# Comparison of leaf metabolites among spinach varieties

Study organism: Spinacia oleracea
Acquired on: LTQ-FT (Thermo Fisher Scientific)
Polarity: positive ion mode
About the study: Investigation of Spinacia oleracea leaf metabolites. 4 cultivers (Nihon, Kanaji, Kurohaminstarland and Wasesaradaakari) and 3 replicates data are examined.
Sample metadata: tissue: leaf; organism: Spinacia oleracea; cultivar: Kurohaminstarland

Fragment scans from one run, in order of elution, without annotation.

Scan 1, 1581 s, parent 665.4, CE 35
over 20% at m/z 471.2 629.1 647.1 594.3 533.0 452.8 627.2 648.9 652.4 646.5.
5 to 20% at m/z 285.2 489.0 633.4 407.5 495.1 435.3 616.4 577.2 409.3 213.1 453.5 560.2.

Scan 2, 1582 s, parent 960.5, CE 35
over 20% at m/z 916.7 877.7 635.6 693.3.
5 to 20% at m/z 762.8.

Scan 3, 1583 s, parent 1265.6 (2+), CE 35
over 20% at m/z 883.9 984.5.

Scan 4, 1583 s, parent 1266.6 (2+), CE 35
over 20% at m/z 1429.3 997.7 1243.7.
5 to 20% at m/z 1465.6 1398.3.

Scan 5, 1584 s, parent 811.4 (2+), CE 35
over 20% at m/z 736.9 680.4 788.5.
5 to 20% at m/z 1165.5 722.8 666.1 793.6 1164.5 727.9 1066.5 1222.6 1166.5 723.6.
up to 5% at m/z 737.9 666.8 1221.6 995.4 1223.6.

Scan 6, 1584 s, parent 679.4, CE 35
over 20% at m/z 647.2 457.2 660.9 503.0 633.1 484.6 655.8 413.4 663.6 643.3 540.8.
5 to 20% at m/z 522.3 508.1 415.1 347.2 302.2 439.2 485.3 423.1 279.0 611.2 372.2.

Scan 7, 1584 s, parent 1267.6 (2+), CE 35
over 20% at m/z 958.3 995.3.

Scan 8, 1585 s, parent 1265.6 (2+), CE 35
over 20% at m/z 1610.7 1376.0 1168.1 676.6.

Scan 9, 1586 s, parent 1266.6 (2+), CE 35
over 20% at m/z 1451.5 1250.4 1599.3 1456.2 1777.1 1218.8 1438.6.
5 to 20% at m/z 894.2.

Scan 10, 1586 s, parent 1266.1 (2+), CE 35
over 20% at m/z 1206.8 832.5.

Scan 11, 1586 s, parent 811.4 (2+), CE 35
over 20% at m/z 736.9 680.4.
5 to 20% at m/z 788.5 1165.4 666.3 722.8 793.6 728.1 1164.5 1066.4 1222.5.
up to 5% at m/z 1166.6 1065.4.

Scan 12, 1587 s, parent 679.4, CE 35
over 20% at m/z 661.2 457.2 647.1 649.4 627.1 503.0 561.4 522.1 660.5.
5 to 20% at m/z 441.4 616.3 438.8 633.5 642.8 421.3 629.2 464.4 634.9 517.1 484.2 489.7 482.0.

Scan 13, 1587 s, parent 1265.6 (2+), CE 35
over 20% at m/z 1243.6 1767.7 1237.4.

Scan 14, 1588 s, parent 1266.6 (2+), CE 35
over 20% at m/z 1518.1 1652.9 1880.9 1104.4.
5 to 20% at m/z 761.3 1726.8 686.1 1212.6 1111.9.

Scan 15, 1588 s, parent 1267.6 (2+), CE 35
over 20% at m/z 1533.0 877.6.
5 to 20% at m/z 1208.9.

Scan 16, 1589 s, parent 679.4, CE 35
over 20% at m/z 647.2 661.1 642.3.
5 to 20% at m/z 666.0 629.2 649.2 570.2 439.3 663.3 508.1 483.0 484.2 635.1 503.1 633.2 475.3 456.9 431.2 482.2 423.5 361.0 467.1.

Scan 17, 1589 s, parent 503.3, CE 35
over 20% at m/z 457.2 485.1.
5 to 20% at m/z 441.3 439.2 423.2 327.1 203.1 377.3 467.1.
up to 5% at m/z 395.1 421.2 484.1.

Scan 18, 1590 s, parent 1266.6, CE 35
over 20% at m/z 1112.4 1222.3 690.4 731.3 1054.5 733.4 1061.1 952.1.

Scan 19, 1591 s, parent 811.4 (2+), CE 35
over 20% at m/z 737.0 680.2 788.4.
5 to 20% at m/z 1165.5 736.3 681.0 666.2 722.8 1164.5 1066.4 1222.6 793.7 723.5.
up to 5% at m/z 1166.5 1065.4 728.5 1221.7.

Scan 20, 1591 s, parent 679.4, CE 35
over 20% at m/z 647.2.
5 to 20% at m/z 661.3 457.1 485.3 522.1 660.7 667.2 503.1 381.2 655.8 502.3 393.5 459.2 309.5 484.2 439.6 490.0.
up to 5% at m/z 514.0 611.3 526.2 635.2 615.1.

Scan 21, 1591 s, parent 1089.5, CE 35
over 20% at m/z 735.2 912.7 753.4 484.3 927.5 320.4 308.7 365.4 881.3 735.8 807.2 1030.2 591.5 718.3 1069.5 731.7 468.3.
5 to 20% at m/z 321.4 572.4 717.0 737.5 1003.6.

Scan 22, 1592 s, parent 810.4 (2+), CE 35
over 20% at m/z 736.7 680.5 737.4 788.5.
5 to 20% at m/z 1165.5 666.3 722.8 793.6 1164.5 679.8 1222.5 1066.4 728.0.
up to 5% at m/z 1065.4 1166.5 723.5 666.9 1221.6 681.5 308.2 995.4.

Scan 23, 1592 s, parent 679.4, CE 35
over 20% at m/z 647.2 661.3 502.9 603.3 485.1.
5 to 20% at m/z 662.4 457.1 524.2 615.2 572.2 441.1 299.4 660.4 611.2 438.8 517.4 431.2 423.5 564.1 211.1 619.5 377.1.

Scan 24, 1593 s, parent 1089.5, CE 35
over 20% at m/z 912.9 735.4 1012.9 753.5 1071.5 694.3 1067.3 469.0 927.6 424.2.
5 to 20% at m/z 573.6 572.3 333.4 734.2 752.1 525.5 616.1 957.3 406.2 467.9 859.5 456.6.

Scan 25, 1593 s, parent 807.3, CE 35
over 20% at m/z 775.2 613.2.
5 to 20% at m/z 645.2 652.1 684.1.

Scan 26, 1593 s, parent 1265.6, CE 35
over 20% at m/z 966.9.

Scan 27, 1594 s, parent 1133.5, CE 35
over 20% at m/z 1119.5 1097.8 639.0 643.3 720.6 806.7.

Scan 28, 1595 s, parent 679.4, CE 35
over 20% at m/z 647.2 661.0 457.2.
5 to 20% at m/z 502.9 629.3 615.1 649.9 633.2 559.2 663.8 591.1 439.0 643.2 504.7 603.6 548.3 635.1 436.9 508.1.
up to 5% at m/z 492.1 586.2 568.9.

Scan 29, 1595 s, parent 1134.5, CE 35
over 20% at m/z 861.3 1077.6 958.3 948.0 906.3 971.1.
5 to 20% at m/z 1011.0 818.4 1033.9 1078.9.

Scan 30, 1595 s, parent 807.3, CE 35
over 20% at m/z 775.2 613.2.
5 to 20% at m/z 645.2.
up to 5% at m/z 652.2 684.1.

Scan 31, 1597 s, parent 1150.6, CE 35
over 20% at m/z 989.5 1133.4 840.5 971.6.
5 to 20% at m/z 762.3 889.3.

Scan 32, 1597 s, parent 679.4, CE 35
over 20% at m/z 647.1 661.0 636.1 502.6 629.1 591.1 500.8 464.3 643.6.
5 to 20% at m/z 383.6 540.9 633.4 484.8 663.1 439.1 608.2 490.5 629.7 507.9 423.3 656.0 347.4.

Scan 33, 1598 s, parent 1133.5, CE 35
over 20% at m/z 1063.0 1081.3 1108.9 1082.1 924.7 1110.9 926.9.
5 to 20% at m/z 957.5 464.4 818.4 955.8 872.7 366.0.
up to 5% at m/z 659.6.

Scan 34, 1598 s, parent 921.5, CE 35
over 20% at m/z 882.9 773.4.
5 to 20% at m/z 877.4 767.3.

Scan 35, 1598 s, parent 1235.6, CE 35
over 20% at m/z 1188.1 1194.8 1201.3 1206.3 1216.1 1198.1 1197.4 1209.6 1179.9 1202.9 1202.0 1182.5 1189.1 1211.6.
5 to 20% at m/z 965.7 1175.4 1176.7 1195.6 1173.3 1219.2 1168.1 1185.8.

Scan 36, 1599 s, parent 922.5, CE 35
over 20% at m/z 798.2 789.9 872.3 760.2 445.2 759.5.
5 to 20% at m/z 791.4.

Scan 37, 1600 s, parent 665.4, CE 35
over 20% at m/z 471.2 638.5 453.3 648.3 629.1 615.2 566.6 647.1 529.1 361.4 281.1 435.1 633.2.
5 to 20% at m/z 551.2 339.0 632.1 537.4 341.1 285.4 389.3 388.3 203.4.

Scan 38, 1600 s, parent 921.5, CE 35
over 20% at m/z 570.4 896.0 760.8 625.6 586.4 790.1 765.7 678.0 569.3.
5 to 20% at m/z 779.0 695.0.

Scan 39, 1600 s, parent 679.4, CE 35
over 20% at m/z 647.1 663.9 642.7 654.3 606.6.
5 to 20% at m/z 599.4 522.1 284.1 463.9 517.7 505.1 533.1 315.2 661.2 581.2 516.1 242.3 508.6 656.3 467.3 586.6 635.2.

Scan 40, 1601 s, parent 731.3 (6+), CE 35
over 20% at m/z 831.9 799.3 826.3 828.2 793.6 822.6.
5 to 20% at m/z 693.4 709.5 984.1 795.5 950.5 790.2 688.9 998.5 839.1 991.1 229.2 999.2 1005.2 897.7 699.0 827.1.

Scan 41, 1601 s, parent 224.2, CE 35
over 20% at m/z 207.1 178.1 208.1.
5 to 20% at m/z 183.0.
up to 5% at m/z 196.2.

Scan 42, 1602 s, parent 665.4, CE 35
over 20% at m/z 471.1 629.2 646.9 651.2 656.9 633.3 654.2 345.3 607.7.
5 to 20% at m/z 611.3 560.8 655.3 533.0 647.6 407.4 395.0 341.3 261.2 651.9 452.8 427.7 434.6.

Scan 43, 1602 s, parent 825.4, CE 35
over 20% at m/z 734.3.
5 to 20% at m/z 731.7 663.3 787.6 624.2 709.1 660.1 793.5 715.3 736.7 742.5.
up to 5% at m/z 735.0 497.7 702.3 597.2.

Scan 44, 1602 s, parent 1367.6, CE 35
over 20% at m/z 1064.8 1334.9 832.7.
5 to 20% at m/z 461.3 1161.6.

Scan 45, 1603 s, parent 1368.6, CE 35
over 20% at m/z 1163.0 1209.3.

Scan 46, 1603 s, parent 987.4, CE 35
over 20% at m/z 739.9 873.8 648.6 969.5 647.8.
5 to 20% at m/z 563.5.

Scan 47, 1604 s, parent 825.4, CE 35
over 20% at m/z 734.3 629.5 800.0.
5 to 20% at m/z 813.5 706.1 730.8 662.3 663.3 749.2 735.3 716.3 731.8 809.0.
up to 5% at m/z 401.3 807.3 740.1 777.9 630.3 778.8 680.1.

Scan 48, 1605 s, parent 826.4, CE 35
over 20% at m/z 731.8 669.5 736.2 664.2.
5 to 20% at m/z 751.8 752.5 785.9 735.1 808.7 737.0 791.2 738.1 454.6 790.1.
up to 5% at m/z 687.2 326.1 794.0 455.4 674.2 425.4 809.7 378.4.

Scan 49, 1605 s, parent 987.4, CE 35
over 20% at m/z 969.5 912.8 748.7 500.6 777.0.
5 to 20% at m/z 620.4 494.2 322.3 693.2.

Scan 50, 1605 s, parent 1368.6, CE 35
over 20% at m/z 625.9.

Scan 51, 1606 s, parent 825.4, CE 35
over 20% at m/z 734.3 734.9.
5 to 20% at m/z 731.4 629.2 663.1 780.7 735.7 709.4 554.7 441.5 627.3 661.7 812.7.
up to 5% at m/z 666.4 807.0 631.0 704.0 782.0.

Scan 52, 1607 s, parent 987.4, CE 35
over 20% at m/z 820.6 969.2 762.8 946.7 649.4 803.3 692.1 594.3 579.9 652.4 924.5.
5 to 20% at m/z 959.8 326.4 644.4.

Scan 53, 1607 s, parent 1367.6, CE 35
over 20% at m/z 1326.7.
5 to 20% at m/z 1195.5.

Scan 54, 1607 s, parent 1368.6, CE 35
over 20% at m/z 1286.6 1096.2 877.3 1153.6 878.3.
5 to 20% at m/z 1288.1 1330.1.

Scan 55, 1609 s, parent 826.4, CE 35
over 20% at m/z 731.7 809.3 695.6 657.5 790.7 752.5 735.3 757.9 751.2 786.1 754.5 663.9 808.2 803.1.
5 to 20% at m/z 779.5 686.5 246.7 378.7 760.1 696.5 283.3 439.4.

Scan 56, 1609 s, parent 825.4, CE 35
over 20% at m/z 653.0 731.3 656.8 734.1 737.9 713.0 806.6 740.2 808.6.
5 to 20% at m/z 647.4 649.3 810.6 662.4 641.4 471.2 749.1 612.8 799.7 435.2 434.3 447.0 734.7.

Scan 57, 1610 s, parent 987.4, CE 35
over 20% at m/z 775.6 663.2 958.9 944.5 969.4 604.4.
5 to 20% at m/z 729.3.

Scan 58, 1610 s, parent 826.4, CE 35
over 20% at m/z 811.7 798.9 776.2 747.1 808.5 737.9 364.4 695.5 646.4.
5 to 20% at m/z 752.4 802.3 790.7 794.6 681.8 706.2 454.3 754.5 744.4 423.8 502.8 569.9 751.3.

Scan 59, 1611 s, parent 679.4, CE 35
over 20% at m/z 647.3 661.4 485.4.
5 to 20% at m/z 643.0 591.3 625.5 394.2 633.3 584.0 513.6 457.0 503.3 469.1 439.2 479.9 499.5 245.2 539.9 582.3 346.1 481.9 566.4.

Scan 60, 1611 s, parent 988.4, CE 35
over 20% at m/z 970.7 926.4 639.5 954.4 720.2 886.1.
5 to 20% at m/z 650.5.

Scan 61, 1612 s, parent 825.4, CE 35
over 20% at m/z 653.7 756.0 774.0 716.1 656.5 618.3 663.2 808.7 642.5 807.2 752.1 465.3 441.3 780.3 703.3 608.4.
5 to 20% at m/z 779.0 537.6 758.3 701.8 705.4 645.2.

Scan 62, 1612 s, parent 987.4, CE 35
over 20% at m/z 968.1 890.6.
5 to 20% at m/z 826.3 551.5 969.6 649.5 814.5.
up to 5% at m/z 910.1.

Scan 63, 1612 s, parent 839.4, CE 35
over 20% at m/z 613.4 731.6 559.2 645.2 485.1 806.8 807.5 821.1 709.1 808.3 595.4 497.1 301.2 803.3 659.2 764.7 762.6 708.4 812.2 627.3 601.5 824.5.
